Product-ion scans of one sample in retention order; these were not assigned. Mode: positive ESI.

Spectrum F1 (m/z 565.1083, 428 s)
strong (>30%): 317.0659
medium (5-30%): 85.0295 109.0287 127.0421 145.0547 159.0307 177.0525 318.0668
weak (<5%): 71.0495 105.0201 123.0208 175.1556 231.0555 285.1136 330.1481 454.1634

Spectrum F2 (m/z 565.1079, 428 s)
strong (>30%): 317.0678
medium (5-30%): 105.0166 109.0306 127.0400 159.0259 177.0545 318.0653
weak (<5%): 69.0310 85.0276 127.0759 145.0501 147.0253 371.1118

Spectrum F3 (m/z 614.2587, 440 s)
strong (>30%): 249.1107 250.1135
medium (5-30%): 264.1393 267.1169 268.1224
weak (<5%): 251.1240

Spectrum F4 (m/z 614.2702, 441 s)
strong (>30%): 249.1126
medium (5-30%): 250.1169 251.1163 263.1271 267.1253
weak (<5%): 219.1071 250.2031 388.2597 436.2107 543.2216

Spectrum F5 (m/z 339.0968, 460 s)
strong (>30%): 177.0547
medium (5-30%): 81.0317 95.0478 107.0874 109.0924 117.0296 119.0838 123.0765 136.0896 145.0312 178.0575 189.0873 219.1359 221.0420

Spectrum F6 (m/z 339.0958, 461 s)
strong (>30%): 145.0289 177.0548
medium (5-30%): 81.0329 85.0299 95.0848 97.0284 99.0447 109.0621 111.0840 117.0344 125.1074 127.0697 141.1116 149.0565 161.1153 178.0634 191.1065 250.1477

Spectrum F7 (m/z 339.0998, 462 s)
strong (>30%): 145.0287 177.0550
medium (5-30%): 69.0351 85.0295 117.0313 117.0614 121.1054 135.0784 137.0256 145.0648 146.0316 162.0690 163.1137 177.1337 178.0584 236.1907
weak (<5%): 98.0619

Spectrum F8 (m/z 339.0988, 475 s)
strong (>30%): 145.0281 177.0546
medium (5-30%): 81.0335 95.0459 141.0494 145.0774 154.0736 163.1379 178.0563 187.1050 195.1196 204.1221 205.1362 211.1484 244.1982

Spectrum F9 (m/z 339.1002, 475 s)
strong (>30%): 177.0559
medium (5-30%): 117.0434 145.0263 146.0394 149.0637 157.0957 178.0568 179.0713
weak (<5%): 81.0313 139.0730 145.1007 158.0996 177.1536 189.0841 296.1059 314.2292

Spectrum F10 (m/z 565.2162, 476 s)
strong (>30%): 177.0550
medium (5-30%): 178.0577 321.1017 339.1069
weak (<5%): 195.0656 340.1093

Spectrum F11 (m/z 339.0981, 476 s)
strong (>30%): 145.0262 177.0546
medium (5-30%): 69.0355 71.0491 85.0247 97.0280 178.0579 321.0967
weak (<5%): 89.0396 113.0613 117.0299 126.1038 137.0762 243.1446

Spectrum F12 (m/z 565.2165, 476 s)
strong (>30%): 177.0550
medium (5-30%): 178.0577 339.1095
weak (<5%): 321.0989 340.1119

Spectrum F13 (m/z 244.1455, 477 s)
strong (>30%): 99.0443 105.0698 107.0870 121.1017 145.1016 149.0947 163.1117 191.1071
medium (5-30%): 71.0507 81.0721 93.0701 119.0854 121.0685 131.0856 135.1174 147.1178 150.0995 173.0964

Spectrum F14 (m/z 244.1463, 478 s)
strong (>30%): 105.0702 107.0863 121.0644 121.1012 145.1008 149.0967 163.1127 191.1086
medium (5-30%): 81.0701 93.0691 95.0515 99.0441 109.0640 119.0856 135.1175 147.1200 164.1136 173.0964

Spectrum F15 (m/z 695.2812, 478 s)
strong (>30%): 167.0319 177.0558 291.0862 309.0984
medium (5-30%): 97.0281 168.0362 178.0589 207.1389 208.1348 245.0831 273.0784 292.0905 310.1053
weak (<5%): 225.1444 273.1084

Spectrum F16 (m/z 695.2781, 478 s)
strong (>30%): 97.0265 167.0334 177.0547 291.0848 309.0976
medium (5-30%): 168.0392 178.0571 207.1415 245.0747 292.0897 310.0980
weak (<5%): 141.0313 149.0920 207.0692 208.1384 209.0973 479.2422

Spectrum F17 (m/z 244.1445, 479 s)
strong (>30%): 93.0711 119.0869 121.1022 145.1015 149.0956 163.1119 191.1084
medium (5-30%): 69.0331 85.0626 99.0436 105.0704 107.0862 121.0649 127.0765 131.0838 147.0812 167.1098 173.0986

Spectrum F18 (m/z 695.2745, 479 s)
strong (>30%): 167.0341 177.0556 291.0860 309.0975
medium (5-30%): 97.0327 168.0341 178.0572 189.0957 207.0643 207.1404 245.0800 273.0707 292.0891
weak (<5%): 98.0306 208.1355 310.1076 379.1357 384.2112

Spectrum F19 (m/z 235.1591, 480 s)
strong (>30%): 161.0952
medium (5-30%): 81.0687 91.0557 93.0703 99.0487 105.0690 107.0849 117.1082 119.0915 133.0999 143.0955 146.0693 147.1162 149.1331 159.0811 162.0991 175.1098
weak (<5%): 121.0695

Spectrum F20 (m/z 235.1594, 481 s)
strong (>30%): 161.0954
medium (5-30%): 85.0636 91.0505 93.0666 95.0860 99.0414 105.0697 107.0856 119.0829 121.0678 121.1038 133.0988 145.0671 146.0670 147.0813 159.1223 162.0984 175.1116

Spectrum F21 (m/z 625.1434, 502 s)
strong (>30%): 177.0540
medium (5-30%): 145.0304 178.0593 287.0576 288.0500 321.0947 339.1028 340.1144
weak (<5%): 145.0588 307.1344 331.2259 364.2217 589.1965

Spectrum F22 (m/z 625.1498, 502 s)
strong (>30%): 177.0535
medium (5-30%): 145.0281 178.0600 287.0568 321.1213 339.1042 340.1284
weak (<5%): 99.0385 241.2045 322.1202 345.1598 401.1586 592.5524 607.2902

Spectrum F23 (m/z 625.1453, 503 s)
strong (>30%): 177.0546
medium (5-30%): 178.0581 287.0555 321.1005 339.1064
weak (<5%): 145.0271 288.0492 340.1146

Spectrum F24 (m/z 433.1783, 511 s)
strong (>30%): 195.0642
medium (5-30%): 159.0731 181.0869 181.1428 187.1158 189.0911 190.0900 196.0678 223.0933 235.0959 247.0933 254.1396 265.1126
weak (<5%): 125.0598 166.0670 182.0863 205.0921 215.1529

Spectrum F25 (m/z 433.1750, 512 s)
strong (>30%): 195.0663
medium (5-30%): 138.0603 149.0948 166.0640 167.0732 171.0740 181.0836 182.0889 189.0898 196.0695 205.1551 219.1042 235.0993 236.1066 247.0920 417.2667
weak (<5%): 223.1013 235.2460

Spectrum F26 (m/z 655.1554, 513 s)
strong (>30%): 177.0554
medium (5-30%): 145.0266 178.0605 317.0636 321.0984 339.1083
weak (<5%): 340.1112

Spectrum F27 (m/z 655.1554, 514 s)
strong (>30%): 177.0555
medium (5-30%): 178.0565 317.0646 321.0944 339.1053
weak (<5%): 318.0701 340.1034

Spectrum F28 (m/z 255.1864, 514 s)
strong (>30%): 85.0645 159.1177 201.1620
medium (5-30%): 71.0458 93.0702 95.0879 105.0701 107.0859 119.0890 125.0962 133.1014 135.1178 149.1313 160.1230 161.1318 162.1370 175.1465 219.1715

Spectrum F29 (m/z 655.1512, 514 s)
strong (>30%): 177.0553
medium (5-30%): 178.0544 317.0671 321.1035 339.1065
weak (<5%): 145.0301

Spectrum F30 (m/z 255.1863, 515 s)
strong (>30%): 85.0650 159.1174 161.1318
medium (5-30%): 91.0577 93.0682 95.0857 105.0700 107.0855 119.0851 121.1036 125.0948 133.1006 135.1152 145.1014 160.1182 175.1474 177.1676 201.1644

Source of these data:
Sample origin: Eremophila punctata
MS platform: micrOTOF-Q II
Study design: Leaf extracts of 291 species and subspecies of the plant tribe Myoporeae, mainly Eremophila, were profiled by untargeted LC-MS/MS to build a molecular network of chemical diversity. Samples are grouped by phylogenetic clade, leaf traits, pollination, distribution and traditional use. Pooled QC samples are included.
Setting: eremean
Phylogenetic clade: h12
Material: leaf extract
Title: Plant tribe Myoporeae: 291 species and subspecies
Tags: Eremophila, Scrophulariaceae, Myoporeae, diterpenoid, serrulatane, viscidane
